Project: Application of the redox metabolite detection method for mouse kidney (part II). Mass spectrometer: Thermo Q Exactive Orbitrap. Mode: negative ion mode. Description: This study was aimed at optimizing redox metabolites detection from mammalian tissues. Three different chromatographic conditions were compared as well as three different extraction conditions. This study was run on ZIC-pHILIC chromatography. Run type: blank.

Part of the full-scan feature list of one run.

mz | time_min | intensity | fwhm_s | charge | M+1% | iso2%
95.980 | 2.85 | 3.9e5 | 6 | - | - | -
101.061 | 2.85 | 2.9e5 | 331 | - | - | -
100.986 | 2.93 | 1.2e6 | 9 | 1 | 2 | -
146.966 | 2.93 | 3.9e5 | 40 | - | - | -
114.936 | 2.93 | 1.5e5 | 10 | - | - | -
95.980 | 2.98 | 4.7e5 | 27 | - | - | -
121.029 | 3.00 | 5.4e5 | 18 | - | - | -
94.981 | 3.03 | 8.6e6 | 9 | - | - | -
135.971 | 3.03 | 7.3e5 | 9 | - | - | -
100.986 | 3.08 | 1.2e6 | 13 | - | - | -
143.108 | 3.08 | 7.5e5 | 22 | - | - | -
76.970 | 3.08 | 6.2e5 | 24 | - | - | -
166.054 | 3.08 | 6.1e5 | 42 | 1 | 7 | -
121.029 | 3.08 | 5.8e5 | 69 | 1 | 10 | -
135.945 | 3.08 | 4.0e5 | 28 | - | - | -
86.000 | 3.10 | 4.5e5 | 49 | - | - | -
114.936 | 3.10 | 1.5e5 | 7 | - | - | -
92.025 | 3.10 | 6.0e4 | 6 | - | - | -
146.966 | 3.15 | 3.9e5 | 46 | - | - | -
94.985 | 3.15 | 6.2e4 | 4 | - | - | -
238.128 | 3.20 | 7.7e4 | 33 | - | - | -
94.981 | 3.23 | 8.1e6 | 6 | - | - | -
143.108 | 3.23 | 7.8e5 | 31 | - | - | -
135.971 | 3.28 | 6.6e5 | 13 | - | - | -
76.970 | 3.28 | 6.2e5 | 10 | - | - | -
232.925 | 3.28 | 2.6e5 | 3 | - | - | -
310.902 | 3.28 | 6.5e4 | 3 | - | - | -
100.986 | 3.30 | 1.0e6 | 4 | - | - | -
91.022 | 3.30 | 7.0e5 | 15 | - | - | -
94.981 | 3.33 | 8.2e6 | 6 | - | - | -
222.915 | 3.33 | 6.8e4 | 9 | - | - | -
312.914 | 3.35 | 6.9e4 | 3 | - | - | -
166.054 | 3.38 | 6.1e5 | 21 | - | - | -
76.970 | 3.38 | 5.7e5 | 6 | - | - | -
135.971 | 3.45 | 7.5e5 | 16 | - | - | -
95.980 | 3.45 | 4.6e5 | 10 | - | - | -
156.943 | 3.45 | 9.3e4 | 99 | - | - | -
96.977 | 3.48 | 3.0e5 | 22 | - | - | -
94.981 | 3.53 | 8.6e6 | 9 | - | - | -
100.986 | 3.53 | 1.2e6 | 15 | - | - | -
135.945 | 3.53 | 3.8e5 | 10 | - | - | -
115.076 | 3.55 | 4.6e5 | 78 | - | - | -
114.936 | 3.55 | 1.4e5 | 12 | - | - | -
91.022 | 3.58 | 6.7e5 | 7 | - | - | -
94.981 | 3.63 | 8.9e6 | 9 | - | - | -
95.980 | 3.63 | 4.8e5 | 9 | - | - | -
280.236 | 3.63 | 6.3e4 | 49 | - | - | -
168.999 | 3.63 | 6.1e4 | 13 | - | - | -
76.970 | 3.65 | 6.5e5 | 7 | - | - | -
96.977 | 3.65 | 3.3e5 | 7 | - | - | -
107.934 | 3.65 | 1.1e5 | 204 | - | - | -
94.977 | 3.68 | 6.7e4 | 16 | - | - | -
95.980 | 3.70 | 4.4e5 | 7 | - | - | -
117.019 | 3.70 | 1.3e5 | 64 | - | - | -
143.108 | 3.73 | 7.5e5 | 18 | - | - | -
94.984 | 3.73 | 6.1e4 | 12 | - | - | -
135.971 | 3.75 | 6.9e5 | 9 | - | - | -
96.977 | 3.78 | 3.1e5 | 4 | - | - | -
257.981 | 3.78 | 1.3e5 | 18 | 1 | 15 | -
132.929 | 3.80 | 1.0e5 | 136 | - | - | -
94.981 | 3.83 | 9.4e6 | 10 | - | - | -
394.965 | 3.85 | 3.0e5 | 19 | 1 | 15 | 9
100.986 | 3.85 | 1.1e6 | 4 | - | - | -
135.945 | 3.85 | 4.3e5 | 21 | - | - | -
105.936 | 3.85 | 2.1e5 | 238 | - | - | -
127.076 | 3.85 | 6.1e4 | 100 | - | - | -
76.970 | 3.88 | 6.5e5 | 12 | - | - | -
94.984 | 3.93 | 7.5e4 | 9 | - | - | -
135.971 | 3.95 | 8.0e5 | 12 | - | - | -
114.936 | 3.95 | 1.9e5 | 45 | - | - | -
94.977 | 3.95 | 7.4e4 | 7 | - | - | -
125.900 | 3.98 | 6.7e4 | 15 | - | - | -
94.981 | 4.00 | 9.5e6 | 6 | - | - | -
100.986 | 4.00 | 1.2e6 | 10 | - | - | -
135.945 | 4.00 | 4.3e5 | 30 | - | - | -
169.087 | 4.00 | 6.0e4 | 9 | - | - | -
91.022 | 4.03 | 6.9e5 | 19 | - | - | -
143.108 | 4.05 | 7.3e5 | 9 | - | - | -
117.019 | 4.05 | 1.1e5 | 6 | - | - | -
122.968 | 4.13 | 5.5e5 | 124 | - | - | -
166.054 | 4.20 | 6.5e5 | 15 | - | - | -
107.934 | 4.25 | 1.2e5 | 97 | - | - | -
94.977 | 4.28 | 7.1e4 | 16 | - | - | -
459.327 | 4.28 | 6.5e4 | 5 | - | - | -
166.054 | 4.30 | 6.1e5 | 10 | - | - | -
96.985 | 4.30 | 1.0e5 | 229 | - | - | -
76.970 | 4.32 | 6.1e5 | 6 | - | - | -
130.931 | 4.32 | 2.0e5 | 187 | - | - | -
75.009 | 4.32 | 1.0e5 | 37 | - | - | -
135.971 | 4.35 | 7.9e5 | 9 | - | - | -
95.980 | 4.35 | 5.0e5 | 24 | - | - | -
96.977 | 4.35 | 3.5e5 | 22 | - | - | -
125.900 | 4.35 | 6.8e4 | 19 | - | - | -
100.986 | 4.37 | 1.1e6 | 9 | - | - | -
76.970 | 4.37 | 6.9e5 | 6 | - | - | -
94.984 | 4.40 | 6.1e4 | 12 | - | - | -
94.981 | 4.45 | 9.6e6 | 13 | - | - | -
166.054 | 4.45 | 5.7e5 | 7 | - | - | -
100.986 | 4.47 | 1.1e6 | 13 | - | - | -
143.108 | 4.47 | 7.5e5 | 10 | - | - | -
164.002 | 4.50 | 6.5e4 | 18 | - | - | -
96.977 | 4.52 | 3.5e5 | 12 | - | - | -
94.977 | 4.55 | 7.2e4 | 21 | - | - | -
166.054 | 4.57 | 5.5e5 | 6 | - | - | -
112.999 | 4.57 | 6.0e4 | 103 | - | - | -
135.971 | 4.60 | 7.2e5 | 10 | - | - | -
135.945 | 4.60 | 4.2e5 | 13 | - | - | -
238.128 | 4.62 | 7.2e4 | 30 | - | - | -
100.961 | 4.62 | 6.9e4 | 18 | - | - | -
239.202 | 4.65 | 6.3e4 | 13 | - | - | -
156.943 | 4.67 | 8.1e4 | 15 | - | - | -
76.970 | 4.70 | 7.0e5 | 15 | - | - | -
92.022 | 4.72 | 6.0e4 | 25 | - | - | -
94.977 | 4.75 | 6.0e4 | 4 | - | - | -
91.022 | 4.77 | 7.0e5 | 22 | - | - | -
166.054 | 4.77 | 5.8e5 | 10 | - | - | -
100.986 | 4.80 | 1.1e6 | 15 | - | - | -
94.981 | 4.82 | 9.4e6 | 6 | - | - | -
96.977 | 4.82 | 3.6e5 | 22 | - | - | -
156.943 | 4.82 | 9.9e4 | 27 | - | - | -
95.980 | 4.85 | 4.9e5 | 15 | - | - | -
143.108 | 4.87 | 7.1e5 | 16 | - | - | -
91.022 | 4.90 | 6.6e5 | 21 | - | - | -
94.977 | 4.90 | 6.9e4 | 10 | - | - | -
95.980 | 4.92 | 5.3e5 | 7 | - | - | -
135.971 | 4.95 | 7.5e5 | 9 | - | - | -
94.981 | 4.97 | 9.4e6 | 9 | - | - | -
75.009 | 4.97 | 1.0e5 | 82 | - | - | -
75.045 | 5.00 | 6.3e4 | 135 | - | - | -
166.054 | 5.02 | 6.3e5 | 19 | - | - | -
157.123 | 5.07 | 7.7e5 | 40 | - | - | -
76.970 | 5.07 | 6.7e5 | 6 | - | - | -
100.986 | 5.10 | 1.1e6 | 7 | - | - | -
125.900 | 5.12 | 6.7e4 | 16 | - | - | -
89.024 | 5.15 | 3.6e5 | 34 | - | - | -
94.981 | 5.17 | 9.1e6 | 6 | - | - | -
166.054 | 5.17 | 6.0e5 | 6 | - | - | -
135.971 | 5.20 | 7.3e5 | 7 | - | - | -
94.993 | 5.22 | 6.1e4 | 9 | - | - | -
76.970 | 5.25 | 7.2e5 | 9 | - | - | -
114.936 | 5.25 | 1.5e5 | 37 | - | - | -
125.900 | 5.25 | 6.1e4 | 7 | - | - | -
143.108 | 5.27 | 7.3e5 | 7 | - | - | -
76.970 | 5.32 | 6.4e5 | 13 | - | - | -
105.019 | 5.32 | 6.8e4 | 12 | - | - | -
94.981 | 5.35 | 9.1e6 | 9 | - | - | -
166.054 | 5.35 | 5.7e5 | 6 | - | - | -
96.977 | 5.35 | 3.3e5 | 4 | - | - | -
101.981 | 5.37 | 6.4e4 | 30 | - | - | -
143.108 | 5.40 | 7.3e5 | 19 | - | - | -
91.022 | 5.40 | 6.2e5 | 12 | - | - | -
73.029 | 5.40 | 3.0e5 | 165 | - | - | -
117.019 | 5.40 | 1.3e5 | 177 | - | - | -
105.019 | 5.40 | 8.1e4 | 67 | - | - | -
146.966 | 5.42 | 4.4e5 | 34 | - | - | -
96.978 | 5.45 | 3.4e5 | 13 | - | - | -
135.971 | 5.47 | 6.8e5 | 7 | - | - | -
235.954 | 5.50 | 2.4e5 | 186 | - | - | -
166.054 | 5.52 | 5.9e5 | 9 | - | - | -
107.934 | 5.52 | 1.2e5 | 141 | - | - | -
125.900 | 5.52 | 7.1e4 | 22 | - | - | -
94.981 | 5.55 | 8.8e6 | 7 | - | - | -
100.986 | 5.55 | 1.2e6 | 18 | - | - | -
221.155 | 5.60 | 6.8e4 | 6 | - | - | -
91.022 | 5.65 | 6.4e5 | 9 | - | - | -
94.993 | 5.65 | 7.1e4 | 22 | - | - | -
76.970 | 5.67 | 6.5e5 | 16 | - | - | -
116.960 | 5.67 | 1.7e5 | 253 | - | - | -
156.943 | 5.67 | 1.1e5 | 28 | - | - | -
166.054 | 5.70 | 6.0e5 | 10 | - | - | -
115.076 | 5.75 | 4.3e5 | 557 | - | - | -
125.900 | 5.77 | 7.3e4 | 7 | - | - | -
169.087 | 5.77 | 6.5e4 | 16 | - | - | -
94.981 | 5.80 | 8.9e6 | 16 | - | - | -
100.986 | 5.80 | 1.1e6 | 6 | - | - | -
96.977 | 5.80 | 3.2e5 | 13 | - | - | -
114.936 | 5.80 | 1.4e5 | 25 | - | - | -
100.986 | 5.90 | 1.1e6 | 4 | - | - | -
143.108 | 5.90 | 6.8e5 | 19 | - | - | -
125.900 | 5.95 | 6.1e4 | 16 | - | - | -
94.981 | 6.00 | 8.4e6 | 6 | - | - | -
100.986 | 6.00 | 1.1e6 | 6 | - | - | -
166.054 | 6.00 | 5.8e5 | 27 | - | - | -
121.030 | 6.00 | 4.4e5 | 112 | - | - | -
135.971 | 6.07 | 7.0e5 | 9 | - | - | -
143.108 | 6.07 | 7.0e5 | 15 | - | - | -
125.900 | 6.10 | 6.5e4 | 6 | - | - | -
114.936 | 6.12 | 1.0e5 | 13 | - | - | -
76.970 | 6.15 | 6.2e5 | 13 | - | - | -
460.848 | 6.15 | 6.0e4 | 15 | - | - | -
94.981 | 6.17 | 8.1e6 | 9 | - | - | -
125.900 | 6.20 | 7.0e4 | 7 | - | - | -
94.977 | 6.22 | 7.1e4 | 4 | - | - | -
143.108 | 6.25 | 6.5e5 | 6 | - | - | -
240.871 | 6.25 | 6.5e4 | 4 | - | - | -
135.971 | 6.27 | 6.3e5 | 12 | - | - | -
157.123 | 6.30 | 6.8e5 | 21 | - | - | -
143.108 | 6.35 | 7.1e5 | 15 | - | - | -
166.054 | 6.37 | 5.4e5 | 10 | - | - | -
95.980 | 6.37 | 4.6e5 | 39 | - | - | -
